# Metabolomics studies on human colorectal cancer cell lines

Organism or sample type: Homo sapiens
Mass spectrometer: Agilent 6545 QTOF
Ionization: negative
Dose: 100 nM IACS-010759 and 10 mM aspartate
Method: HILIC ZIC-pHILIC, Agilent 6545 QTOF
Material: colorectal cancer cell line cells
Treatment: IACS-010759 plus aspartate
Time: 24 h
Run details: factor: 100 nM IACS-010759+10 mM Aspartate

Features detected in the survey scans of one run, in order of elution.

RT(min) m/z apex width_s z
30.80 163.988 4.5e3 32 -
30.80 87.007 2.9e3 26 -
30.80 717.107 1.9e3 8 -
30.81 250.976 2.6e3 21 -
30.83 594.991 2.3e3 9 -
30.83 331.001 2.2e3 16 -
30.84 938.003 3.1e3 132 -
30.84 245.918 2.1e3 39 -
30.84 693.972 1.9e3 34 -
30.85 603.961 6.3e3 37 -
30.85 794.949 4.2e3 91 -
30.85 238.127 1.9e3 5 -
30.86 109.935 2.0e3 21 -
30.86 644.986 1.9e3 13 -
30.87 644.958 3.6e3 121 -
30.87 326.053 2.0e3 7 -
30.88 165.017 2.7e3 16 -
30.89 138.020 1.9e3 33 -
30.89 419.078 1.8e3 17 -
30.90 339.925 4.6e3 56 -
30.90 195.005 2.6e3 28 -
30.90 726.099 2.0e3 8 -
30.92 799.133 3.0e3 53 -
30.92 135.986 2.1e3 18 -
30.92 717.096 1.9e3 9 -
30.92 250.994 1.8e3 7 -
30.93 281.002 3.1e3 28 -
30.93 844.946 2.7e3 37 -
30.95 594.990 2.4e3 4 -
30.96 416.112 3.6e3 28 -
30.96 616.091 2.1e3 6 -
30.97 560.900 4.7e3 7 -
30.97 247.459 3.7e3 5 -
30.99 164.999 4.1e3 26 -
31.02 339.221 2.9e3 5 -
31.02 353.102 2.0e3 3 -
